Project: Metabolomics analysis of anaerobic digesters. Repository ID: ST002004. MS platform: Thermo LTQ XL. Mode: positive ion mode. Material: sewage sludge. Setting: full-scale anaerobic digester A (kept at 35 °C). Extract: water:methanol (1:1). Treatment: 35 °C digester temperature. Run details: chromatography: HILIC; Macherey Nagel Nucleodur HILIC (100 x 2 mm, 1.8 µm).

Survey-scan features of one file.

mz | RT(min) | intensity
546.193 | 10.40 | 9.4e4
239.117 | 10.40 | 4.5e4
239.093 | 10.40 | 3.5e4
239.094 | 10.40 | 3.3e4
515.160 | 10.40 | 2.9e4
596.711 | 10.40 | 1.1e4
499.186 | 10.41 | 1.2e5
240.104 | 10.41 | 5.3e4
541.166 | 10.41 | 3.4e4
90.055 | 10.41 | 2.4e4
81.988 | 10.41 | 1.5e4
165.013 | 10.43 | 3.5e5
325.050 | 10.43 | 2.4e5
299.043 | 10.43 | 1.4e5
477.204 | 10.43 | 1.0e5
521.167 | 10.43 | 5.2e4
268.097 | 10.43 | 4.2e4
222.005 | 10.43 | 2.9e4
311.095 | 10.43 | 2.1e4
419.277 | 10.43 | 2.0e4
240.999 | 10.43 | 1.6e4
326.074 | 10.43 | 1.1e4
593.201 | 10.44 | 1.4e5
140.068 | 10.44 | 1.3e5
568.175 | 10.44 | 1.1e5
543.150 | 10.44 | 4.5e4
381.047 | 10.44 | 2.5e4
406.072 | 10.44 | 1.7e4
347.032 | 10.45 | 1.1e5
341.028 | 10.45 | 1.9e4
239.112 | 10.47 | 8.8e4
239.101 | 10.47 | 8.3e4
134.018 | 10.47 | 3.7e4
283.062 | 10.47 | 1.7e4
460.117 | 10.48 | 2.6e4
500.190 | 10.48 | 1.9e4
303.060 | 10.48 | 1.5e4
261.095 | 10.50 | 5.3e4
331.081 | 10.50 | 5.2e4
261.100 | 10.50 | 1.9e4
